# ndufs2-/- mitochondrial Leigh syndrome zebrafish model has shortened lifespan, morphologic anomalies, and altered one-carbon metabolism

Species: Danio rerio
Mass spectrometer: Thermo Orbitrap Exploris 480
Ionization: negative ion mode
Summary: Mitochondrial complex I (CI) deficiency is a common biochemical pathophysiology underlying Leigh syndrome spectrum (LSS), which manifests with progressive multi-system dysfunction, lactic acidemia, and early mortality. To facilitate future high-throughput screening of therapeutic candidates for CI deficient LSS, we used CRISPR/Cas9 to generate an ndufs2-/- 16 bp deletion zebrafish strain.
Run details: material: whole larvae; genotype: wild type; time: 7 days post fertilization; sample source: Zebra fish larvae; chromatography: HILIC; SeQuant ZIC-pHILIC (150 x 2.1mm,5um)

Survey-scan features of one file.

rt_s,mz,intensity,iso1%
37,134.895,2.3e6,-
40,94.981,3.3e6,4
40,96.970,3.1e6,-
42,166.055,2.4e6,5
44,172.958,3.7e6,-
45,116.929,7.5e6,-
47,135.945,8.5e6,3
48,509.331,1.2e7,31
48,865.504,5.0e6,50
48,417.211,2.5e6,21
48,465.305,2.4e6,21
48,697.292,2.1e6,-
50,325.185,1.0e8,1
50,339.200,5.5e7,21
50,695.313,3.7e6,46
50,678.298,3.2e6,40
50,353.201,2.6e6,-
50,423.128,2.4e6,36
50,774.538,2.3e6,20
51,311.169,1.5e8,17
51,326.188,2.0e7,8
51,747.519,1.6e7,42
51,671.269,9.7e6,38
51,773.535,5.6e6,35
51,293.180,5.1e6,18
51,309.175,4.2e6,14
51,603.477,2.9e6,41
51,282.252,2.4e6,12
53,393.278,6.1e7,20
53,297.153,5.8e7,16
53,389.291,5.3e7,20
53,400.307,5.3e7,21
53,417.323,4.9e7,26
53,372.276,4.2e7,21
53,365.247,3.6e7,20
53,265.148,2.0e7,12
53,329.249,2.0e7,21
53,128.010,1.6e7,-
53,301.218,9.8e6,-
53,349.275,6.6e6,20
53,116.929,6.0e6,-
53,834.510,4.9e6,50
53,203.056,4.4e6,-
53,605.407,4.2e6,39
53,331.265,2.7e6,21
53,775.550,2.6e6,47
54,327.234,2.9e8,26
54,363.210,3.8e6,20
54,311.296,2.8e6,28
54,307.156,2.1e6,-
55,283.265,1.1e8,19
55,303.233,1.9e7,22
55,248.974,4.2e6,-
57,255.233,8.5e7,17
57,281.249,3.5e7,20
57,878.499,1.5e7,70
57,746.514,1.2e7,-
57,301.218,1.2e7,23
57,332.191,2.4e6,26
57,499.311,2.4e6,-
57,327.240,2.1e6,-
58,762.509,1.5e7,48
58,790.541,1.4e7,52
58,251.096,6.9e6,8
58,279.233,6.5e6,23
58,801.578,5.5e6,50
58,818.593,3.4e6,-
58,847.562,2.8e6,54
58,864.578,2.1e6,53
61,447.135,1.1e7,22
61,344.154,5.3e6,17
61,616.365,2.2e6,-
62,330.139,1.5e7,16
62,256.237,1.1e7,-
65,834.530,1.1e8,54
65,885.551,8.3e7,48
65,883.536,3.8e7,54
65,909.551,3.3e7,48
65,400.180,1.7e7,21
65,881.520,1.4e7,47
65,857.520,1.3e7,44
65,806.499,9.8e6,50
65,744.520,8.5e6,45
65,788.546,8.3e6,46
65,810.530,6.8e6,55
65,808.515,6.3e6,41
65,760.515,6.1e6,-
65,855.504,4.9e6,53
65,92.726,4.6e6,-
65,862.562,4.1e6,59
65,606.381,3.7e6,77
65,98.395,3.5e6,-
65,907.535,3.2e6,47
65,529.321,2.8e6,47
65,820.515,2.6e6,69
65,861.551,2.6e6,-
65,871.535,2.6e6,53
65,605.373,2.5e6,47
65,832.515,2.5e6,78
65,617.373,2.3e6,47
65,92.838,2.3e6,-
65,848.546,2.2e6,66
65,786.530,2.2e6,54
65,837.539,2.1e6,72
67,515.305,1.5e8,-
67,593.373,6.4e6,72
67,513.290,5.8e6,-
67,426.196,5.5e6,21
67,483.274,5.3e6,23
67,316.123,3.4e6,23
67,278.144,3.4e6,-
67,580.365,2.4e6,44
67,293.176,2.2e6,-
70,517.301,6.6e6,-
71,350.201,3.0e6,17
71,264.128,2.5e6,-
71,302.107,2.4e6,14
72,346.133,7.7e6,-
74,515.306,2.0e8,-
74,517.301,8.1e6,-
74,810.531,6.8e6,-
74,348.185,4.5e6,14
74,761.518,2.8e6,-
74,171.139,2.5e6,-
77,262.112,3.9e6,13
77,85.005,2.1e6,-
78,516.309,5.4e7,13
78,236.079,1.0e7,6
78,157.124,9.0e6,9
78,346.133,7.8e6,18
78,250.112,5.0e6,13
78,360.149,4.9e6,16
78,188.112,4.8e6,11
78,376.144,3.9e6,-
78,346.170,3.8e6,-
78,565.363,3.3e6,33
78,334.170,3.2e6,16
78,348.149,2.6e6,-
78,463.266,2.4e6,40
80,531.300,3.6e8,-
80,533.296,1.5e7,-
80,384.149,9.3e6,-
80,462.258,5.1e6,44
82,248.097,3.1e6,-
84,531.300,2.5e9,40
84,461.250,6.6e6,43
84,503.208,5.0e6,-
84,462.759,3.5e6,-
84,508.342,3.2e6,-
85,480.310,6.2e7,18
85,384.149,1.7e7,20
85,464.315,8.3e6,26
85,554.347,5.2e6,-
85,350.176,3.9e6,43
85,350.165,3.2e6,-
85,143.108,2.6e6,-
85,416.139,2.3e6,-
87,400.144,5.7e6,18
87,320.154,3.6e6,-
87,449.250,2.8e6,-
87,292.623,2.1e6,-
88,531.288,3.9e7,36
88,530.288,1.2e7,-
88,545.316,8.8e6,33
88,1054.665,5.1e6,38
88,334.134,2.9e6,-
88,701.359,2.5e6,-
88,654.384,2.4e6,-
90,531.286,3.7e7,40
90,248.582,1.0e7,-
90,531.279,9.1e6,35
90,308.154,3.5e6,-
90,285.615,3.4e6,-
90,318.102,3.0e6,-
91,226.777,3.8e6,-
93,531.300,6.9e9,31
93,529.285,4.8e7,-
93,498.290,2.6e7,30
93,1012.618,2.1e7,61
93,1026.634,1.9e7,51
93,481.314,1.6e7,-
93,532.317,1.6e7,-
93,132.826,1.2e7,-
93,1063.608,7.2e6,62
93,968.592,5.2e6,59
93,132.825,4.9e6,-
93,306.139,4.7e6,-
93,332.118,4.4e6,-
93,364.180,3.3e6,-
93,364.144,3.2e6,-
93,133.077,3.1e6,-
93,1056.587,2.6e6,-
93,362.165,2.2e6,-
94,525.304,1.6e7,-
94,984.587,9.8e6,60
94,517.285,5.0e6,28
94,342.240,3.8e6,-
94,234.081,3.0e6,-
94,262.096,2.5e6,-
95,112.986,2.1e8,-
95,248.081,1.4e8,31
95,241.073,3.1e7,27
95,255.088,1.2e7,25
95,249.078,9.3e6,28
95,266.589,6.8e6,-
95,290.107,5.2e6,-
95,527.269,3.4e6,-
95,358.173,2.5e6,-
95,242.071,2.2e6,-
97,129.056,8.9e7,6
97,547.295,3.3e7,31
97,262.076,1.7e7,-
97,264.092,1.4e7,-
97,599.321,9.6e6,24
97,222.081,8.8e6,-
97,545.280,8.3e6,32
97,234.065,6.7e6,-
97,519.204,4.1e6,33
97,247.073,3.8e6,-
97,292.123,3.6e6,-
97,497.168,3.6e6,-
97,242.177,3.1e6,-
97,362.128,2.2e6,-
97,145.087,2.1e6,-
98,524.300,1.5e8,23
98,514.285,4.6e7,30
98,436.284,3.1e7,21
98,568.269,2.8e7,29
98,496.269,1.9e7,17
98,437.268,8.0e6,20
98,552.331,6.2e6,22
98,278.107,5.4e6,-
98,261.128,5.4e6,-
98,470.263,4.6e6,-
98,253.075,4.2e6,-
98,538.316,4.0e6,31
98,243.172,3.9e6,-
98,510.285,3.8e6,-
98,336.149,3.6e6,-
98,522.285,3.4e6,-
98,570.284,3.2e6,-
98,175.098,2.7e6,-
98,571.289,2.6e6,-
98,409.237,2.5e6,-
98,171.103,2.1e6,-
100,480.310,1.0e8,-
100,452.279,8.7e7,23
100,537.332,9.6e6,32
100,98.949,9.1e6,-
100,554.347,7.9e6,34
100,478.295,7.2e6,26
100,466.295,5.9e6,29
100,482.317,2.8e6,-
103,98.949,3.0e7,-
103,100.946,1.0e7,-
107,128.010,8.0e6,-
114,128.010,9.1e6,-
117,481.314,5.4e6,-
120,128.011,9.6e6,-
124,128.010,1.3e7,-
128,481.314,5.7e6,-
130,128.010,1.5e7,-
136,85.005,2.2e6,-
137,128.010,2.2e7,-
137,203.057,4.2e6,8
137,115.040,3.2e6,-
143,481.314,5.2e6,-
143,525.304,4.4e6,-
153,128.010,2.8e7,-
156,115.040,3.7e6,-
158,525.304,4.1e6,-
160,128.010,3.1e7,-
160,481.314,4.3e6,-
163,128.010,3.1e7,-
164,525.304,5.1e6,-
167,85.005,2.4e6,-
168,524.300,1.9e7,22
168,135.945,3.6e6,-
168,185.010,2.6e6,8
175,115.040,2.7e6,-
178,128.010,3.4e7,-
181,128.010,3.3e7,-
183,172.958,3.1e6,-
185,128.010,3.4e7,-
185,124.992,5.6e6,-
190,124.992,7.2e6,3
190,94.981,3.1e6,-
198,128.010,3.9e7,-
200,524.300,1.8e7,25
201,128.010,4.5e7,-
205,121.030,6.6e6,-
205,155.002,2.4e6,-
213,128.010,4.6e7,-
215,121.030,8.9e6,-
217,172.958,4.0e6,-
217,325.185,3.4e6,21
217,265.148,3.3e6,-
218,128.010,4.8e7,0
221,128.010,4.9e7,0
221,121.030,9.9e6,8
223,117.056,5.6e6,-
225,248.974,2.4e7,-
225,525.304,3.9e6,-
227,279.010,3.2e6,-
228,121.030,8.0e6,-
231,128.010,4.4e7,-
233,248.974,2.9e7,2
233,117.056,6.3e6,6
238,128.010,2.1e7,-
241,248.974,2.5e7,-
247,128.011,1.6e7,-
264,128.010,1.0e7,-
273,128.010,8.9e6,-
276,145.015,2.7e6,-
279,145.015,1.2e7,-
283,279.040,2.4e6,-
283,295.082,2.2e6,-
284,145.015,1.8e7,5
284,127.004,3.2e6,6
286,82.954,4.3e6,-
286,378.046,3.2e6,13
286,376.088,2.4e6,16
287,294.085,1.5e8,0
287,295.088,1.9e7,8
287,135.032,1.1e7,6
287,243.063,4.8e6,11
287,611.159,2.8e6,19
287,295.082,2.8e6,14
289,589.177,1.4e7,26
291,236.079,2.8e7,-
291,135.032,2.4e7,6
291,279.040,3.7e6,11
293,135.032,2.9e7,5
293,531.172,4.5e6,21
293,452.106,2.1e6,15
294,128.010,7.5e6,-
299,236.079,4.5e7,10
299,135.032,2.8e7,-
299,473.166,2.2e6,20
301,175.025,2.1e6,7
303,165.023,5.8e6,6
304,103.040,5.0e6,-
307,141.017,5.3e6,-
308,87.009,6.6e6,-
313,87.009,7.5e6,4
313,128.010,6.8e6,-
314,234.064,3.1e7,10
314,231.550,2.5e6,23
317,115.004,2.3e6,6
323,164.072,4.0e6,-
324,128.010,7.3e6,-
324,141.017,6.2e6,-
326,195.034,5.3e6,7
329,170.021,2.7e6,6
331,164.072,3.7e7,0
331,165.075,3.6e6,5
333,130.088,3.8e6,-
334,146.966,3.0e6,-
336,210.089,9.4e6,-
336,267.074,7.2e6,11
337,130.088,1.4e7,6
337,218.104,9.6e6,-
337,176.093,4.1e6,7
337,357.102,2.5e6,17
338,187.025,2.4e6,7
340,210.089,1.2e7,9
340,281.100,2.5e6,10
343,219.107,2.9e6,5
344,254.016,3.1e6,-
346,283.265,1.2e7,-
350,128.010,8.0e6,-
350,156.991,2.4e6,-
351,226.997,6.9e6,7
351,101.025,3.2e6,-
353,128.011,7.9e6,-
354,141.017,7.1e6,-
354,203.104,4.4e6,9
356,89.025,3.1e6,-
357,141.017,7.0e6,-
360,101.025,4.1e6,-
361,151.026,2.6e6,8
363,89.025,7.5e7,4
363,150.042,4.4e7,6
363,187.042,8.3e6,11
363,148.044,4.6e6,7
363,160.062,4.4e6,6
363,323.074,2.8e6,11
363,133.016,2.2e6,7
364,89.025,8.8e7,4
364,150.042,4.1e7,6
364,203.083,4.6e6,13
364,202.120,2.3e6,-
366,186.046,3.0e6,-
367,89.025,6.9e7,5
367,148.044,5.9e6,5
369,196.073,6.8e6,-
369,202.120,4.4e6,10
370,226.997,5.9e6,-
370,103.040,2.6e6,4
371,89.025,3.3e7,-
